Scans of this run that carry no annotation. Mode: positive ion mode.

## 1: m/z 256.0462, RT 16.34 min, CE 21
125.107   11 | 194.009   56 | 256.046   100

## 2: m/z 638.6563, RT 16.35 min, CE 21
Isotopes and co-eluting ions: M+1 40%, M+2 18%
102.128   100 | 110.851   12 | 120.858   12 | 201.787   14 | 257.864   12 | 355.387   12 | 596.669   13

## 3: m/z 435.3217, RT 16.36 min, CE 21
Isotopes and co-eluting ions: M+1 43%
75.076   31 | 129.021   32 | 146.190   28 | 205.189   30 | 435.326   100

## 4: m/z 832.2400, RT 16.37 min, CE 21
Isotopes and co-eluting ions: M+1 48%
132.015   5 | 170.154   9 | 221.084   7 | 281.051   8 | 299.062   20 | 305.057   6 | 329.815   7 | 355.070   52 | 362.842   6 | 429.089   10 | 503.107   6 | 832.237   100

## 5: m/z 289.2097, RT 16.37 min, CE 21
65.830   9 | 88.112   100 | 116.796   10 | 130.368   9 | 159.917   9 | 220.407   10

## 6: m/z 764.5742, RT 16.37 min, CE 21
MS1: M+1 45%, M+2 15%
102.128   100 | 764.574   36

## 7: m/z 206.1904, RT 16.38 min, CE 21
125.107   5 | 206.190   100

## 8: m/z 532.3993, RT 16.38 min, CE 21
68.966   28 | 122.000   32 | 142.123   100 | 154.194   30 | 168.993   28 | 292.015   28 | 312.025   36 | 435.363   32

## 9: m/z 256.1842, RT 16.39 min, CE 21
88.076   1 | 125.107   1 | 194.009   5 | 256.184   100

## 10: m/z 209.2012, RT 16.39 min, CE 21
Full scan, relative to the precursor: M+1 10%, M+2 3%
149.023   4 | 167.034   1 | 209.201   100

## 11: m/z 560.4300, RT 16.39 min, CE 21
82.052   50 | 126.067   47 | 158.964   73 | 170.154   100 | 194.076   46 | 314.011   53 | 321.814   48 | 382.131   44 | 522.784   48

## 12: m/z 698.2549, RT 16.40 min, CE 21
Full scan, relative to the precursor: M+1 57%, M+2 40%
102.128   53 | 157.948   30 | 163.009   30 | 163.163   27 | 221.085   57 | 239.095   63 | 283.911   31 | 295.104   69 | 335.780   29 | 369.121   69 | 442.695   29 | 523.166   29 | 643.852   30 | 698.254   100

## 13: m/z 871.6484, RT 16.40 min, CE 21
107.009   14 | 107.973   14 | 108.120   14 | 124.009   13 | 209.201   100 | 213.773   12 | 396.030   14 | 475.114   14

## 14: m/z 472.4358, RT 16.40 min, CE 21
61.896   29 | 80.948   32 | 102.128   100 | 228.986   26 | 247.121   28 | 341.326   25 | 399.189   28 | 400.913   30

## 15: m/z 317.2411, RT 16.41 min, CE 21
102.128   100 | 247.844   9 | 253.255   10

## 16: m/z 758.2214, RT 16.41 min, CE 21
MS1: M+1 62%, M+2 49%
84.943   3 | 149.045   11 | 167.055   3 | 177.828   3 | 182.931   4 | 184.074   4 | 203.085   16 | 221.086   6 | 225.043   6 | 281.051   18 | 299.061   24 | 341.018   9 | 344.976   4 | 355.070   10 | 359.029   16 | 415.037   13 | 429.088   17 | 431.035   4 | 503.106   15 | 647.563   3 | 705.986   4 | 758.221   100

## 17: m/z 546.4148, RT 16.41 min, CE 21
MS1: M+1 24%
156.138   100 | 386.057   27 | 527.123   29

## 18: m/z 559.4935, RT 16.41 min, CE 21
483.503   55 | 517.445   100 | 540.353   48

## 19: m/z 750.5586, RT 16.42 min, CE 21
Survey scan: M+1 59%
88.112   100 | 750.558   58

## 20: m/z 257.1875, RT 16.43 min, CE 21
62.063   1 | 62.970   1 | 76.970   1 | 147.843   1 | 195.013   3 | 196.005   2 | 257.188   100

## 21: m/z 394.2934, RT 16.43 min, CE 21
149.023   100 | 150.027   74 | 151.029   46 | 209.117   95 | 244.868   41 | 247.827   43 | 251.065   41 | 296.010   40 | 304.754   45

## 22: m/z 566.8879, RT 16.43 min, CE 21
106.916   36 | 158.964   100 | 165.103   33 | 202.066   47 | 258.245   37 | 281.296   52 | 282.279   72 | 283.282   43 | 299.306   52 | 300.309   54 | 310.310   74 | 310.330   44 | 311.313   81 | 327.337   61 | 328.340   46 | 430.912   40

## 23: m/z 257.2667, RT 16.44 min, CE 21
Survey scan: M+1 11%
60.028   1 | 154.865   1 | 195.012   3 | 196.005   1 | 257.267   100

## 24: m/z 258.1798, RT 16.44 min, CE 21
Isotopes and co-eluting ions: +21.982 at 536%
52.942   3 | 56.908   3 | 120.889   3 | 157.845   4 | 193.033   3 | 196.005   11 | 197.115   3 | 258.179   100

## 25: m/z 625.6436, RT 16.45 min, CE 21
88.112   100 | 158.894   17 | 180.930   15 | 303.102   17 | 513.256   48 | 566.568   23 | 569.319   20 | 625.637   27

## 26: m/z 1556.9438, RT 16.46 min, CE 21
229.438   83 | 317.117   76 | 323.736   76 | 414.497   74 | 466.482   86 | 489.996   86 | 497.125   84 | 874.323   91 | 965.015   100

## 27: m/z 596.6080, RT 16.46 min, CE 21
88.112   45 | 107.117   42 | 111.884   49 | 199.246   45 | 400.296   52 | 433.800   45 | 536.466   43 | 537.535   100 | 596.602   98

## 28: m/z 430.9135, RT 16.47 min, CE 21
60.081   8 | 64.977   14 | 98.984   5 | 158.964   100 | 202.066   7 | 294.938   5 | 430.915   20

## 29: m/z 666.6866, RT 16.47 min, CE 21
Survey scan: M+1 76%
74.094   5 | 102.128   100 | 220.856   6 | 236.755   5 | 248.142   5 | 273.730   6 | 404.172   5 | 554.341   6 | 565.565   13 | 593.601   6 | 638.473   6 | 666.687   19

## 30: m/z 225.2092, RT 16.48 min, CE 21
88.112   20 | 100.112   97 | 102.128   100 | 143.118   16

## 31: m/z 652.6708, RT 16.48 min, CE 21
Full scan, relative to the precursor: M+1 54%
76.991   7 | 88.112   100 | 220.776   7 | 565.568   8 | 652.674   32

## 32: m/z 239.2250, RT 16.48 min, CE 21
102.128   100 | 161.060   6

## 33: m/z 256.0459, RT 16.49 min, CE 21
125.107   10 | 194.009   61 | 256.046   100

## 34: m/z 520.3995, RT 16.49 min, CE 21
76.476   85 | 125.301   89 | 127.724   86 | 143.954   92 | 164.499   84 | 236.885   100 | 259.440   84 | 497.156   93

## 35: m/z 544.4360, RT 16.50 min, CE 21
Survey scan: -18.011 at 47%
120.850   37 | 179.899   35 | 227.083   100 | 312.068   40 | 340.864   38

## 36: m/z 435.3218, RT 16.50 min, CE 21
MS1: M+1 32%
168.051   20 | 186.845   22 | 225.924   19 | 304.013   21 | 310.818   20 | 342.713   20 | 420.691   19 | 435.325   100

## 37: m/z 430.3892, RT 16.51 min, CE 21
60.081   16 | 64.977   11 | 95.042   5 | 158.964   100 | 311.294   7 | 395.981   5 | 430.390   13

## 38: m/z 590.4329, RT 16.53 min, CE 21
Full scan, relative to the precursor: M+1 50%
102.128   100 | 105.138   13 | 112.021   13 | 232.986   15 | 296.055   14 | 439.318   16 | 590.431   18

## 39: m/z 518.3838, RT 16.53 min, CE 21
61.948   22 | 64.909   23 | 86.894   24 | 125.018   23 | 128.107   100 | 313.205   23 | 375.263   26

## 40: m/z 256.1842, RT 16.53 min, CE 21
125.107   1 | 194.009   5 | 256.184   100

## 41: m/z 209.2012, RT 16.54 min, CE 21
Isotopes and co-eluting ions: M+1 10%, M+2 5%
149.023   4 | 167.034   1 | 209.201   100

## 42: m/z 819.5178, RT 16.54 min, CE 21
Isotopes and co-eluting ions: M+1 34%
113.691   60 | 130.809   57 | 156.174   100 | 162.920   64 | 325.922   55

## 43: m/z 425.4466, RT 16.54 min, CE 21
50.930   63 | 119.094   77 | 158.964   100 | 187.068   71 | 368.731   71

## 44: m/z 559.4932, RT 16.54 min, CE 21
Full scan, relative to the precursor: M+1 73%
83.109   51 | 158.964   100 | 170.154   99 | 464.068   55 | 485.925   56 | 490.778   48 | 518.699   62 | 535.751   65

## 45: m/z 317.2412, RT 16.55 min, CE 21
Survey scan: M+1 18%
62.082   9 | 62.902   8 | 102.128   100 | 106.107   8 | 119.834   9

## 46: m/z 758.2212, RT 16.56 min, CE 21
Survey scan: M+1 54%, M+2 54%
90.088   3 | 146.912   3 | 149.045   9 | 184.074   4 | 205.204   3 | 221.084   12 | 225.044   7 | 239.095   3 | 281.051   15 | 299.062   26 | 341.018   8 | 355.070   14 | 359.028   11 | 415.035   17 | 429.088   17 | 437.959   3 | 501.745   3 | 503.108   13 | 577.669   3 | 581.890   3 | 679.934   3 | 758.221   100

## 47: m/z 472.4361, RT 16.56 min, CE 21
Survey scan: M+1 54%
51.407   40 | 72.244   40 | 85.416   42 | 102.128   100 | 125.583   38 | 262.489   44 | 361.184   45

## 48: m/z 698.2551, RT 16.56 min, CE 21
100.956   27 | 102.128   29 | 221.084   33 | 239.095   36 | 295.104   53 | 311.020   24 | 324.246   24 | 369.121   25 | 412.880   26 | 551.776   24 | 678.909   26 | 698.255   100

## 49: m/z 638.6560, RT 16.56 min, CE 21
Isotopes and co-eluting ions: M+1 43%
72.925   13 | 102.128   100 | 103.131   13 | 231.053   15 | 244.016   16 | 293.781   12 | 404.034   12 | 527.525   14 | 538.542   16

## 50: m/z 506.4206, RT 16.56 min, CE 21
102.128   100 | 173.951   75 | 285.254   78 | 361.255   87 | 381.432   82 | 391.781   78 | 405.380   83 | 446.358   83

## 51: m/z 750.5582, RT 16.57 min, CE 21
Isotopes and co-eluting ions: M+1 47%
88.112   100 | 750.558   55

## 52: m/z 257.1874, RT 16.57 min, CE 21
195.013   3 | 196.004   1 | 209.022   1 | 257.187   100

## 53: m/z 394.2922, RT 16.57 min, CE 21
62.055   36 | 108.869   38 | 150.027   49 | 199.061   45 | 209.117   100 | 377.195   49

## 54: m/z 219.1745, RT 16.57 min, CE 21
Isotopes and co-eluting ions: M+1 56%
73.107   2 | 87.067   2 | 146.092   2 | 177.091   3 | 203.143   4 | 219.174   100

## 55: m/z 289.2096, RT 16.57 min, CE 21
88.112   100 | 148.039   14 | 185.797   15 | 213.066   11

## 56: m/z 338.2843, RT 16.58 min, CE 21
57.070   6 | 256.263   73 | 303.304   10 | 321.315   17 | 338.286   100

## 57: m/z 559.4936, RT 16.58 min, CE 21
125.954   45 | 240.279   48 | 389.888   48 | 475.398   56 | 517.447   100

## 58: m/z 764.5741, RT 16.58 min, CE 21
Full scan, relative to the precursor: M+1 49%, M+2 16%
102.128   100 | 764.574   37

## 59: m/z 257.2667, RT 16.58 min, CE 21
51.924   1 | 60.001   1 | 65.020   1 | 195.012   3 | 196.006   2 | 240.039   1 | 257.267   100

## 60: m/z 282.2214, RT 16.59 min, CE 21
66.039   5 | 85.010   6 | 208.885   6 | 213.047   5 | 231.924   5 | 282.222   100

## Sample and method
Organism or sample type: Homo sapiens; human cytomegalovirus
Mass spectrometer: Thermo Orbitrap Exploris 240
Treatment: HCMV infection with vehicle (water)
Strain: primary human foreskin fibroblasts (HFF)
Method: positive mode, reversed phase C18
Time: 72 hours post infection
Material: cultured primary fibroblast cells
Run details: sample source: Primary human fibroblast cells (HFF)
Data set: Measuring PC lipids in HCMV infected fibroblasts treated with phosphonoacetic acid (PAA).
